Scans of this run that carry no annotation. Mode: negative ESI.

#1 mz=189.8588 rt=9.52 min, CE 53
m/z       intensity
161.876   23
143.867   53
61.988    100
55.015    15

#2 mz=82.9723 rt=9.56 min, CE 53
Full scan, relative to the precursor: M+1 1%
m/z       intensity
66.959    100
53.051    24

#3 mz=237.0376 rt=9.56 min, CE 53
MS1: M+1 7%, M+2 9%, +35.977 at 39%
m/z       intensity
143.048   36
92.985    45
91.992    100
76.953    30
58.996    58
58.030    42

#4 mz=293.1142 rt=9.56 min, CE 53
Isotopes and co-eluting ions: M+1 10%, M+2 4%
m/z       intensity
293.114   100
232.777   54
164.074   91
139.863   49
91.994    51
91.989    49
72.009    48

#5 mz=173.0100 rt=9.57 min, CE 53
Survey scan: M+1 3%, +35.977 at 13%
m/z       intensity
173.011   39
154.949   100
91.993    67
71.014    66
52.976    28

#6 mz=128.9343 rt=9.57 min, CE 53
m/z       intensity
100.780   28
91.993    56
88.319    26
85.155    31
84.944    100

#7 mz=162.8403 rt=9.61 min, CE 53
m/z       intensity
162.840   100
132.338   2
69.880    2
60.603    2
55.783    2

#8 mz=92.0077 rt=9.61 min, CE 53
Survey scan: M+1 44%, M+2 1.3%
m/z       intensity
86.650    100
84.105    85
55.062    87

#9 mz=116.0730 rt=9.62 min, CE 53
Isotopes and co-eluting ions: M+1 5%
m/z       intensity
116.073   100
91.990    15
84.221    6
72.590    6
70.583    5
62.577    6
50.109    5

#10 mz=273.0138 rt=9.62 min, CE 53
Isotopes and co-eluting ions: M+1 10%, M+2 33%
m/z       intensity
237.037   97
148.244   100
106.924   89
75.775    82
70.289    79
60.702    84
51.990    92
50.216    76

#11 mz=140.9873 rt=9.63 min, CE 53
m/z       intensity
116.956   100
83.624    92
70.168    89
62.307    71
50.510    80

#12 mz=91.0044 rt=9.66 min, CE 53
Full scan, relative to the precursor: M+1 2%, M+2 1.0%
m/z       intensity
62.702    83
59.484    100
59.223    85

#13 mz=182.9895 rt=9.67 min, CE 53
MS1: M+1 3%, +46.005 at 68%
m/z       intensity
112.987   24
68.996    100

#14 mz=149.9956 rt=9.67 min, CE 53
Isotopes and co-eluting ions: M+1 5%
m/z       intensity
149.997   19
88.216    12
72.205    11
63.962    100
58.030    22
52.126    14

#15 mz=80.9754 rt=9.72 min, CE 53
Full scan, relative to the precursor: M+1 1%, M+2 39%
m/z       intensity
65.882    93
56.100    100
51.720    100
51.232    95

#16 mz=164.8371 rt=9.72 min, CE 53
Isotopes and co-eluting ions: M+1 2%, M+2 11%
m/z       intensity
164.837   100
91.994    9
91.989    7
88.983    7
69.960    6
67.054    6
62.890    5

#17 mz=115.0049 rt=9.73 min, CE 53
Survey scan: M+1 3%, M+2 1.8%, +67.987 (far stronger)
m/z       intensity
97.012    72
91.992    100
71.014    100
65.916    63

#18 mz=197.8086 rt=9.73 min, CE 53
m/z       intensity
162.841   100
160.844   33
121.031   14
91.990    21

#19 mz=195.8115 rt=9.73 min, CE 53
m/z       intensity
195.812   43
160.844   100
91.993    44
91.846    23
89.365    23
74.853    22
65.140    23
59.598    28
56.723    24

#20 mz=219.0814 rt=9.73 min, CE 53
m/z       intensity
154.948   42
112.987   33
91.991    34
68.996    100
58.961    14

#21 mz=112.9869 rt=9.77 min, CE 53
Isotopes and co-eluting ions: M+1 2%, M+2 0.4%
m/z       intensity
112.987   3
91.991    3
68.996    100

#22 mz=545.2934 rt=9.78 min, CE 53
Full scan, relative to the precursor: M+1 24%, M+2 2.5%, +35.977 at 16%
m/z       intensity
545.295   100
398.305   20
256.203   41
187.085   22
143.120   48
140.855   18
120.032   19
116.073   52
112.053   18
73.041    46

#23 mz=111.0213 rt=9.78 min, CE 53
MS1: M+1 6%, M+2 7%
m/z       intensity
111.022   100
91.989    30
67.827    18
50.124    15

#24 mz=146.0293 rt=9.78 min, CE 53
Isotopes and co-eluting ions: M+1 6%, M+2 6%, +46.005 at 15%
m/z       intensity
138.184   42
132.907   44
130.173   42
91.991    100
65.964    40

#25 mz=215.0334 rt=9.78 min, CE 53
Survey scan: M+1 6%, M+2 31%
m/z       intensity
139.106   53
92.015    61
91.991    100
90.033    55

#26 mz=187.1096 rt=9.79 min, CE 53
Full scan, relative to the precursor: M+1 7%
m/z       intensity
177.937   78
159.313   86
157.705   100
102.839   79
86.383    71
68.430    88
66.637    84

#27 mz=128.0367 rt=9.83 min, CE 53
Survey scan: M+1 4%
m/z       intensity
128.037   100
99.757    6
96.760    6
96.612    6
91.991    8
90.809    8
71.547    7
67.592    6

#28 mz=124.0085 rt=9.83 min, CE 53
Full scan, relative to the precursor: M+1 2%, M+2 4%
m/z       intensity
124.009   11
91.992    3
80.966    100
79.958    37

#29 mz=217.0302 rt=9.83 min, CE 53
m/z       intensity
187.110   57
173.094   90
157.111   39
130.088   76
116.073   100
65.951    29

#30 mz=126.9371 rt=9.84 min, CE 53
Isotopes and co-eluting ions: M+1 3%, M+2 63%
m/z       intensity
123.718   19
98.463    18
97.271    18
91.991    22
82.946    100
82.438    16
80.446    17
73.231    17
70.624    18
59.471    16

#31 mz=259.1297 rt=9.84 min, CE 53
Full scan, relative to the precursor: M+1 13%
m/z       intensity
259.131   100
222.229   73
161.662   74
105.702   65
99.589    68
95.696    69
95.284    69
80.438    63
64.924    67
59.300    54

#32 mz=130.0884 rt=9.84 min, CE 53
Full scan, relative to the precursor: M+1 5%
m/z       intensity
130.089   100
80.860    75
73.844    67
70.945    74
69.521    60
65.976    61
65.398    60

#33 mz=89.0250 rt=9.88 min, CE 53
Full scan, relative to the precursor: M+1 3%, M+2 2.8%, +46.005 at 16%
m/z       intensity
89.025    100
71.014    2
70.991    2
60.044    2
58.045    2

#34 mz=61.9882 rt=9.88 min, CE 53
m/z       intensity
61.988    100

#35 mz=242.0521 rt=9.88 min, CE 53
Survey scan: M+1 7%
m/z       intensity
203.485   2
130.940   2
91.993    3
61.988    100

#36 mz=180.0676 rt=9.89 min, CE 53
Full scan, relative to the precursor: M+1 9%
m/z       intensity
164.045   100
128.372   33
120.055   67
72.675    36
53.824    34

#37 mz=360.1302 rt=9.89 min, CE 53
m/z       intensity
278.720   66
239.771   83
180.068   83
99.002    72
93.035    72
91.990    100
72.009    79
50.071    54

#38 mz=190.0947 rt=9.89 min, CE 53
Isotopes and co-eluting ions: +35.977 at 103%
m/z       intensity
190.095   51
172.071   72
127.079   69
117.925   47
91.991    100
70.084    44
63.050    43
58.023    44

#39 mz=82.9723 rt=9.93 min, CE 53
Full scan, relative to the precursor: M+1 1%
m/z       intensity
79.712    22
66.959    100
64.694    21
50.454    22

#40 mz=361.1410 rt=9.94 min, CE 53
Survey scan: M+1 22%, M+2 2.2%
m/z       intensity
180.068   100
163.041   42
119.052   39
93.035    19
72.009    26
63.952    6

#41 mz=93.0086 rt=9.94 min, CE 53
m/z       intensity
77.521    72
65.014    100
57.752    60
52.976    66

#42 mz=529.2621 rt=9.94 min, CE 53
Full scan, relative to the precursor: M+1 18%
m/z       intensity
529.261   100
378.109   15
274.241   15
264.157   15
233.955   14
200.141   32
112.992   17
101.073   29
96.010    33
91.992    31
74.025    35

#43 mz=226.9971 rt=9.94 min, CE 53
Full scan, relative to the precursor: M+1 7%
m/z       intensity
131.025   49
112.990   92
105.070   40
91.994    49
91.989    100
71.014    38
70.990    38
54.939    40

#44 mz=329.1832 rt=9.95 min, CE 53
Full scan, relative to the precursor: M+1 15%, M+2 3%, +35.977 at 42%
m/z       intensity
329.184   70
224.280   33
138.826   32
101.880   28
91.993    100
91.988    55
88.041    100
69.039    27

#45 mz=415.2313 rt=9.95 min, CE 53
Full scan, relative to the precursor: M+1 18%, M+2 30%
m/z       intensity
415.231   100
257.199   57
200.178   35
131.084   62
91.990    50

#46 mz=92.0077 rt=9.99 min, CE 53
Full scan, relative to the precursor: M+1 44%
m/z       intensity
86.715    88
80.631    100
60.418    70
53.596    73
51.976    75

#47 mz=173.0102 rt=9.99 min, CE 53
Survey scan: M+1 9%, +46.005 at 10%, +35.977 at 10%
m/z       intensity
154.948   100
148.843   32
135.998   39
120.099   31
91.991    61
76.971    30
71.014    51
69.986    33
64.076    29
60.955    29

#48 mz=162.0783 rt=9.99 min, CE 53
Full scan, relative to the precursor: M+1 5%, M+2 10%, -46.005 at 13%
m/z       intensity
112.622   25
95.669    24
91.995    44
91.990    100
83.249    27
74.992    22
56.502    20
52.522    20

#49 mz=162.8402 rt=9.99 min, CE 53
m/z       intensity
162.841   100
136.081   18
124.948   17
91.990    31

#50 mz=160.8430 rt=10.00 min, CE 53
m/z       intensity
160.844   100
154.894   20
91.995    28
91.990    71
73.981    21

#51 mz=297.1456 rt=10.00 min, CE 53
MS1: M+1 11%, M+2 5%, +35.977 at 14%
m/z       intensity
214.052   37
180.067   55
112.845   35
107.024   37
96.961    42
91.991    100
79.958    62
53.988    29

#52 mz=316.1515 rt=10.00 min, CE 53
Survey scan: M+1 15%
m/z       intensity
316.151   100
111.844   82
91.988    95
83.887    67

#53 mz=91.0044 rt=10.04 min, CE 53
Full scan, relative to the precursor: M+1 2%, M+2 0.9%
m/z       intensity
77.182    93
70.992    85
58.691    100
51.223    91
50.592    93

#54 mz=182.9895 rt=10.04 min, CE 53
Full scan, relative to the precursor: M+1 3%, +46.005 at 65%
m/z       intensity
112.987   24
68.996    100

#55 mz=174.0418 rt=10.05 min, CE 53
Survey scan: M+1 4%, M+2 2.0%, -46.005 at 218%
m/z       intensity
174.041   23
162.007   11
158.052   13
114.021   100
103.007   10
86.025    57
84.010    11

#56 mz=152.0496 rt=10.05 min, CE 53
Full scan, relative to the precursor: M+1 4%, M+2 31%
m/z       intensity
119.483   93
112.703   100
111.635   91
89.080    91

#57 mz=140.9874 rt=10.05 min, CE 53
m/z       intensity
74.505    100
51.892    86
51.512    87
50.570    77

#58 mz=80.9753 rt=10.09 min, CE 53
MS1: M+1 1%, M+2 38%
m/z       intensity
68.124    100
62.847    87
60.654    74
57.244    78
53.928    60

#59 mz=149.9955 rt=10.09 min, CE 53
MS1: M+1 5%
m/z       intensity
149.996   58
98.761    49
91.991    100

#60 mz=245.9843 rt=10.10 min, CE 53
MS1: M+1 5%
m/z       intensity
149.349   6
84.607    7
75.388    5
74.022    6
66.577    5
61.988    100
56.503    4

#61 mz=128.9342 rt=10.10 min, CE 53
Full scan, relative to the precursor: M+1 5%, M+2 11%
m/z       intensity
117.029   33
91.993    54
91.989    48
84.944    100

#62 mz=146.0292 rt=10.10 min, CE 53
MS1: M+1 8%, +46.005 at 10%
m/z       intensity
91.993    100
82.389    75
80.908    96
74.700    79
64.528    67
54.008    64
52.848    77

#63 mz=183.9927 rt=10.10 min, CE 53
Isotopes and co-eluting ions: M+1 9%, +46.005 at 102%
m/z       intensity
170.917   18
113.990   23
70.026    16
69.999    42
68.996    100

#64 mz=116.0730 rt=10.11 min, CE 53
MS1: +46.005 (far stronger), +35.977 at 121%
m/z       intensity
116.073   100
83.950    26
77.938    27
65.916    23
52.964    26

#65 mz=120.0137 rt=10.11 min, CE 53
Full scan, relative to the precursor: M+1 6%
m/z       intensity
63.968    100
60.885    99

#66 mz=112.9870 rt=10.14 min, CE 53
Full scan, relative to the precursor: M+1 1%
m/z       intensity
112.987   3
68.996    100

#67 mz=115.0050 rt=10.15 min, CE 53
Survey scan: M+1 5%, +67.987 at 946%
m/z       intensity
91.991    83
74.619    28
71.014    100
67.283    32
61.035    34
54.822    28

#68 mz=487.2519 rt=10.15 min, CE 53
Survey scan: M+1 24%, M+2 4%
m/z       intensity
487.253   94
463.844   15
243.146   28
225.135   36
186.126   55
129.105   100
116.073   24
112.053   15
91.990    17
87.057    14
73.041    35
67.898    13

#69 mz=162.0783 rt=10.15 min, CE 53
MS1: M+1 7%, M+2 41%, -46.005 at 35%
m/z       intensity
147.047   82
135.995   37
91.993    100
80.005    32
71.100    35

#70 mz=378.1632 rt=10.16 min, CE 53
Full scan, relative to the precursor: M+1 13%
m/z       intensity
315.169   13
91.993    15
88.042    10
61.988    100

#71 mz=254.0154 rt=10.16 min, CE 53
m/z       intensity
115.870   10
97.938    11
91.989    15
67.975    11
61.988    100

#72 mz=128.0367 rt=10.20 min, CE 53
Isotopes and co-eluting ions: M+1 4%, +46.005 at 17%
m/z       intensity
128.037   100
95.543    5
84.342    6
83.608    4
83.202    5
56.091    4

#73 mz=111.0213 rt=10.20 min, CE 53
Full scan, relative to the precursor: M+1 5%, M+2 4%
m/z       intensity
111.022   100
76.631    8
74.238    7
60.742    7
60.346    7

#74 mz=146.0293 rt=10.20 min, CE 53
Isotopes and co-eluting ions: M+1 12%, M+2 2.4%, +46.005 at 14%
m/z       intensity
122.123   58
91.991    100
79.976    57
74.025    80

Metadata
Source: Mus musculus
Acquired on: Thermo Q Exactive Orbitrap
Study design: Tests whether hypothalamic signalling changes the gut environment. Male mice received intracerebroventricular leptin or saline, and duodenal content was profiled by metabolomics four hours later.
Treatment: intracerebroventricular leptin
Material: duodenum intestinal content
Dose: 3 µg per mouse
Time: 4 h after injection
Sample: sample source: Intestinal content
Project: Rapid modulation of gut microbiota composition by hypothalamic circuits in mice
